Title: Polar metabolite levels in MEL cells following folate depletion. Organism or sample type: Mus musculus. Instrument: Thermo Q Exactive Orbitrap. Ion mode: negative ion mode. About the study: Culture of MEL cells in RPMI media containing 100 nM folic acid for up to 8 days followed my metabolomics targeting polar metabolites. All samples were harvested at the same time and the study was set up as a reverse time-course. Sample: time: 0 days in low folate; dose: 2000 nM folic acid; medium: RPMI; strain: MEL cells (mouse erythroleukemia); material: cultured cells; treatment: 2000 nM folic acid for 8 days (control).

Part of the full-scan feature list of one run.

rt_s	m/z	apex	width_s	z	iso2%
12	94.981	7.6e6	4	-	-
18	94.981	8.0e6	19	-	-
43	94.981	8.6e6	13	-	-
48	166.055	8.5e5	25	-	-
54	94.981	8.4e6	9	-	-
64	94.981	8.7e6	19	-	-
78	166.055	8.7e5	18	-	-
85	166.055	9.1e5	45	-	-
89	94.981	8.6e6	6	-	-
95	819.524	2.2e6	9	1	29
95	865.510	1.3e6	9	1	-
95	793.509	5.2e5	9	1	-
97	747.523	2.1e6	11	1	14
97	883.542	1.4e6	11	1	-
97	745.508	1.3e6	11	1	-
97	773.541	9.8e5	10	1	25
97	808.520	7.2e5	10	1	-
97	834.533	6.6e5	11	1	-
97	833.524	5.9e5	11	-	-
97	760.522	5.6e5	14	1	72
98	885.557	1.4e6	13	1	-
98	861.557	6.9e5	14	1	-
98	732.488	5.7e5	13	1	12
100	365.344	1.1e6	10	1	-
100	844.579	6.0e5	14	1	-
100	738.514	5.5e5	13	1	-
101	792.546	3.3e6	14	1	13
101	325.185	3.2e6	16	1	5
101	820.577	2.7e6	23	1	13
101	818.562	2.6e6	14	1	-
101	846.595	1.8e6	17	1	18
101	790.530	9.5e5	11	1	-
101	764.523	7.9e5	14	1	55
101	778.567	5.6e5	16	1	19
102	283.265	6.9e6	13	1	2
102	341.307	8.2e5	13	1	-
102	343.323	6.5e5	13	1	-
102	806.598	5.2e5	32	1	-
104	265.148	5.5e6	10	1	4
104	281.249	2.6e6	13	1	-
104	315.291	2.4e6	14	1	3
104	389.329	5.2e5	13	1	-
105	298.944	1.5e7	7	1	4
105	255.234	1.4e7	13	1	1
105	374.246	6.5e6	14	1	3
107	94.981	9.4e6	26	-	-
107	227.202	1.4e6	14	1	-
107	241.218	1.1e6	13	1	-
107	253.218	8.5e5	20	1	10
108	205.160	2.6e6	14	1	-
108	239.060	1.4e6	11	-	-
108	299.260	9.3e5	11	1	-
110	293.177	7.4e6	11	1	2
110	297.148	3.3e6	9	1	2
110	599.323	1.2e6	19	1	7
110	277.145	5.2e5	11	1	-
111	597.307	9.0e5	19	1	-
111	199.171	8.6e5	11	1	-
111	291.125	6.2e5	17	2	-
115	556.329	2.3e6	19	1	5
115	582.344	1.0e6	17	1	-
115	185.155	9.4e5	10	1	-
117	498.291	6.2e5	13	1	-
117	542.348	5.3e5	19	1	-
118	157.124	1.0e7	9	1	-
118	165.041	5.5e6	7	1	6
118	166.041	5.2e5	9	-	-
120	171.140	1.7e7	10	1	-
120	270.118	7.1e5	10	1	-
121	221.083	1.4e6	9	1	-
123	143.108	8.2e6	12	1	-
125	94.981	1.0e7	17	-	-
125	242.177	2.7e6	7	1	-
125	291.182	1.1e6	10	1	-
125	448.308	6.7e5	13	1	-
127	135.945	1.4e6	130	-	-
128	129.092	6.3e6	6	1	-
131	241.085	3.4e6	6	1	3
131	237.125	1.3e6	23	1	-
131	187.008	9.6e5	9	1	-
131	254.698	8.2e5	9	3	-
131	166.055	8.2e5	7	-	-
131	378.243	8.2e5	10	1	-
131	231.124	8.0e5	6	-	-
133	115.077	7.7e6	6	1	-
133	185.028	7.2e6	12	1	4
133	216.071	5.7e5	6	-	-
133	241.145	5.5e5	6	1	-
134	202.109	8.6e5	15	1	-
139	166.055	8.6e5	7	-	-
141	129.056	9.4e6	22	1	-
153	91.022	2.7e6	6	1	4
157	76.970	5.6e5	96	-	-
160	91.022	2.8e6	6	-	-
162	187.062	9.8e5	23	1	-
165	94.981	1.0e7	10	-	-
165	166.055	9.6e5	35	-	-
168	171.067	1.2e6	29	-	-
172	95.980	5.7e5	121	-	-
174	101.061	7.4e5	28	1	-
181	157.051	5.8e5	20	1	-
182	121.041	1.3e6	7	1	-
185	121.030	7.4e6	15	1	-
190	129.020	2.3e6	13	-	-
194	353.050	3.0e6	18	1	4
203	166.055	9.7e5	29	-	-
206	94.981	1.1e7	13	-	-
206	95.980	6.2e5	29	-	-
216	87.045	6.1e5	25	1	-
221	94.981	1.1e7	22	-	-
221	168.067	1.0e6	16	1	-
222	151.007	7.8e5	18	1	5
231	94.981	1.1e7	10	-	-
237	111.020	9.3e5	13	1	-
238	95.980	5.7e5	12	-	-
243	94.981	1.1e7	10	-	-
243	76.970	5.9e5	65	-	-
250	172.958	9.2e5	23	-	-
254	187.062	5.6e5	29	-	-
257	178.051	3.4e6	28	1	-
265	132.013	3.6e6	28	1	5
265	95.980	6.5e5	19	-	-
269	87.009	1.6e6	26	1	-
270	218.104	3.6e6	42	1	-
272	94.981	1.2e7	36	-	-
272	76.970	6.2e5	92	-	-
275	73.030	5.4e5	35	1	-
276	115.071	7.9e5	6	1	-
279	89.025	2.7e6	17	-	-
281	117.020	2.6e6	23	1	-
281	379.017	1.9e6	20	1	3
281	161.010	1.0e6	28	1	-
281	115.071	1.0e6	9	1	-
282	189.005	2.7e6	23	1	2
285	95.980	6.4e5	28	-	-
286	111.009	1.1e6	17	-	-
288	221.031	6.5e5	35	-	-
289	94.981	1.1e7	13	-	-
289	130.051	5.9e5	13	1	-
294	174.099	8.4e6	19	-	-
294	164.072	4.2e6	17	1	-
294	170.092	6.9e5	17	1	-
294	173.096	6.8e5	19	-	-
298	111.009	1.1e6	15	-	-
299	130.051	6.2e5	17	-	-
301	94.981	1.1e7	16	-	-
307	135.945	5.6e5	48	-	-
308	95.980	6.2e5	12	-	-
311	89.025	2.6e6	13	-	-
313	111.009	1.2e6	7	-	-
314	166.055	1.2e6	151	-	-
320	94.981	1.1e7	23	-	-
323	89.025	2.4e7	7	1	-
326	131.091	1.0e6	10	-	-
330	89.025	4.3e7	4	-	-
330	85.030	6.6e5	112	-	-
331	144.031	5.2e5	44	-	-
331	95.980	5.2e5	24	-	-
333	130.088	2.6e7	19	1	1
333	111.009	1.3e6	23	-	-
334	137.105	6.3e6	20	-	-
334	294.994	9.4e5	84	1	-
343	89.025	6.5e7	16	1	1
343	90.028	2.2e6	22	-	-
350	89.025	6.2e7	23	-	-
353	111.009	1.4e6	16	-	-
354	160.062	1.1e6	45	-	-
354	131.091	1.0e6	7	-	-
359	128.036	2.5e6	20	1	2
369	89.025	5.7e7	13	-	-
373	85.030	1.5e6	19	-	-
376	90.028	2.0e6	19	-	-
376	83.014	5.2e5	22	1	-
377	288.042	1.6e6	30	-	-
377	307.049	6.2e5	26	-	-
379	102.020	1.1e6	16	1	-
379	381.033	8.0e5	35	1	-
380	89.025	5.6e7	7	-	-
380	111.009	4.3e6	20	1	-
380	347.027	4.1e6	36	1	-
380	112.988	2.5e6	14	1	-
380	365.038	1.4e6	32	1	4
380	189.005	1.2e6	43	1	-
380	364.053	6.2e5	39	-	-
382	129.020	2.4e7	46	1	1
382	289.038	6.5e6	30	1	2
382	226.997	4.9e6	60	-	-
382	190.036	4.8e6	38	1	-
382	383.048	3.5e6	33	1	-
382	94.981	2.4e6	23	-	-
382	85.030	1.8e6	12	1	-
382	145.015	1.4e6	32	-	-
382	87.009	6.7e5	40	-	-
382	203.083	6.0e5	22	1	-
382	390.038	5.5e5	24	-	-
383	233.031	8.6e6	75	1	2
383	173.010	7.9e6	61	1	1
383	186.046	5.0e6	53	-	-
383	99.009	2.8e6	51	-	-
383	391.034	2.0e6	23	1	4
383	228.994	1.6e6	62	-	-
383	188.046	1.3e6	52	1	-
385	142.999	2.4e6	30	1	-
385	177.041	9.2e5	86	1	-
385	101.025	5.9e5	56	-	-
386	154.058	1.3e6	23	-	-
388	187.042	1.9e7	55	-	-
388	148.044	1.2e6	23	-	-
389	85.030	1.7e6	13	-	-
389	155.002	1.2e6	55	1	-
392	89.025	5.1e7	14	1	-
399	90.028	1.7e6	16	-	-
403	128.036	1.9e6	17	-	-
406	141.017	8.0e5	28	-	-
406	119.035	7.6e5	35	-	-
411	89.025	1.3e7	10	-	-
418	155.002	1.2e6	26	-	-
418	119.035	9.7e5	16	-	-
420	94.981	1.3e6	31	-	-
421	141.017	1.1e6	19	-	-
426	201.026	9.9e5	23	-	-
430	128.036	3.1e7	9	1	1
430	89.025	4.2e6	12	-	-
430	320.063	3.6e6	12	1	-
430	302.053	1.8e6	12	1	-
430	338.074	1.0e6	9	1	-
430	116.072	5.7e5	9	-	-
433	146.046	6.0e6	9	1	-
433	350.111	1.3e6	9	1	-
433	203.068	1.1e6	9	1	-
433	192.034	1.0e6	11	1	-
433	155.010	7.5e5	9	-	-
433	203.020	6.4e5	9	-	-
433	309.074	5.4e5	9	-	-
435	254.016	1.3e7	56	1	2
435	236.005	3.0e6	44	1	2
435	116.072	1.4e6	9	1	-
435	85.030	6.9e5	16	-	-
437	122.086	2.3e6	11	-	-
437	157.026	8.5e5	11	1	-
437	75.009	8.1e5	9	-	-
439	111.009	2.0e6	16	-	-
442	173.057	8.2e5	11	1	-
442	120.070	7.1e5	7	-	-
444	130.023	1.0e6	9	1	-
446	89.025	2.8e6	41	-	-
446	391.034	1.4e6	25	1	5
446	85.030	1.0e6	11	-	-
449	114.056	2.6e7	16	1	-
449	191.020	2.4e7	62	1	1
449	294.994	6.8e5	25	-	-
453	94.981	6.9e6	23	-	-
453	100.986	1.0e6	9	-	-
453	87.009	7.0e5	7	-	-
460	94.981	7.2e6	18	-	-
460	180.067	6.2e6	16	1	-
460	190.094	3.5e6	16	-	-
460	111.009	2.0e6	9	-	-
460	100.986	1.3e6	41	-	-
460	87.009	8.1e5	9	1	-
460	159.030	6.3e5	14	-	-
467	105.020	1.1e6	18	1	-
469	99.009	1.0e6	9	-	-
474	166.055	7.8e5	81	-	-
478	403.557	2.0e6	18	2	-
478	254.698	1.0e6	18	3	-
478	808.125	8.1e5	18	1	9
481	87.009	7.7e5	18	-	-
483	99.009	9.7e5	12	-	-
483	85.030	8.3e5	19	-	-
483	145.015	8.2e5	87	-	-
495	172.958	5.2e5	71	-	-
499	287.053	2.2e6	16	1	2
504	94.981	6.9e6	16	-	-
504	111.009	2.0e6	12	-	-
504	96.970	6.0e5	7	-	-
506	132.868	5.3e5	7	-	-
508	245.044	1.6e7	12	1	2
508	211.002	1.7e6	12	1	-
508	98.967	1.6e6	7	-	-
511	142.999	3.5e6	9	-	-
511	270.947	1.3e6	14	1	97
513	135.030	3.2e7	11	1	1
513	165.041	9.6e6	14	1	1
513	327.058	3.8e6	9	1	-
513	279.054	3.3e6	9	-	-
513	335.044	1.7e6	14	1	-
513	309.064	9.9e5	9	-	-
513	278.057	6.7e5	9	-	-
513	197.808	6.5e5	14	-	-
513	357.069	5.3e5	11	-	-
515	111.009	3.8e6	18	-	-
515	89.025	2.4e6	37	-	-
515	163.025	2.0e6	18	1	-
515	199.002	1.1e6	14	-	-
515	117.020	1.1e6	42	-	-
515	170.834	5.6e5	32	-	-
518	94.925	1.5e6	9	-	-
518	239.004	7.0e5	11	-	-
520	294.994	6.1e5	14	-	-
522	130.890	1.6e6	16	1	43
522	128.893	1.4e6	16	1	-
525	96.970	2.9e7	9	-	-
525	105.020	2.3e6	11	1	-
525	146.867	5.4e5	23	-	-
525	144.870	5.4e5	25	-	-
527	214.997	9.5e5	23	-	-
527	180.991	5.8e5	25	-	-
529	145.015	3.5e7	14	1	1
529	118.051	2.0e6	7	-	-
529	115.004	9.3e5	23	-	-
529	286.913	7.1e5	16	-	-
529	144.007	5.9e5	18	-	-
531	96.970	3.2e7	16	-	-
531	129.020	9.9e6	9	-	-
531	208.935	3.2e6	18	-	-
531	87.009	1.8e6	23	-	-
531	130.051	1.3e6	7	-	-
531	210.932	1.2e6	20	-	-
531	439.150	6.6e5	16	1	-
534	128.036	9.5e6	20	1	-
534	118.051	5.5e6	9	-	-
534	308.100	2.4e6	14	1	-
534	92.928	2.1e6	32	-	-
534	72.943	1.5e6	18	-	-
534	88.004	9.5e5	34	-	-
534	70.946	9.2e5	18	-	-
534	378.099	6.7e5	14	-	-
534	112.986	5.8e5	36	-	-
536	215.033	6.0e7	16	1	33
536	154.063	7.3e6	11	1	-
536	111.009	5.9e6	9	1	-
536	163.074	5.1e6	14	-	-
536	244.023	4.0e6	27	1	37
536	89.025	3.7e6	23	-	-
536	123.062	1.7e6	11	-	-
536	130.015	1.5e6	30	-	-
538	226.997	2.3e8	14	1	33
538	292.073	3.2e7	14	1	32
538	208.986	2.8e7	16	1	33
538	173.010	2.2e7	18	1	1
538	142.999	2.1e7	16	1	1
538	129.020	1.6e7	29	1	1
538	98.967	1.3e7	34	-	-
538	226.013	1.2e7	16	1	31
538	147.030	1.1e7	50	1	-
538	242.080	1.1e7	16	1	1
538	99.009	9.0e6	14	1	-
538	166.028	5.5e6	11	1	29
538	112.988	3.7e6	32	1	-
538	206.031	2.3e6	32	1	-
538	117.020	2.3e6	18	-	-
538	85.030	2.1e6	18	1	-
538	245.008	1.7e6	14	-	-
538	161.010	1.2e6	25	-	-
538	174.041	9.6e5	16	-	-
538	175.062	9.4e5	14	-	-
538	84.009	8.0e5	45	-	-
538	549.176	7.1e5	11	-	-
538	71.014	7.0e5	43	-	-
538	664.121	6.3e5	16	-	-
538	247.005	6.1e5	9	-	-
538	223.998	5.8e5	14	-	-
538	350.032	5.2e5	16	-	-
540	195.051	1.5e6	11	-	-
540	367.107	5.3e5	9	-	-
540	75.009	5.2e5	41	-	-
543	130.051	1.1e7	16	1	-
543	318.097	6.7e6	11	1	-
543	171.007	4.3e6	11	1	-
543	132.868	7.8e5	55	-	-
545	88.041	4.8e6	16	1	-
545	197.808	7.4e5	16	-	-
545	256.096	7.0e5	11	-	-
545	195.811	6.2e5	18	-	-
545	197.023	6.1e5	14	-	-
547	379.070	9.0e5	18	-	-
549	89.025	4.1e6	14	-	-
552	346.057	5.7e6	14	1	2
552	383.048	3.0e6	20	1	3
552	179.057	7.9e5	18	1	-
552	100.986	7.7e5	20	-	-
552	401.059	6.1e5	18	-	-
552	161.046	5.2e5	18	-	-
554	698.084	9.9e5	11	1	32
554	391.034	5.9e5	18	-	-
554	381.033	5.8e5	14	1	-
556	662.106	8.8e6	11	1	7
556	540.055	3.5e6	14	1	-
556	165.020	1.7e6	14	-	-
559	145.062	3.6e7	9	1	-
559	94.981	6.8e6	30	-	-
559	294.030	2.3e6	16	1	-
559	218.068	1.6e6	9	-	-
559	167.044	7.2e5	7	-	-
561	375.039	3.0e6	9	-	-
561	365.037	1.9e6	16	-	-
561	368.057	1.7e6	16	1	-
561	127.052	1.6e6	11	-	-
561	278.999	1.2e6	7	-	-
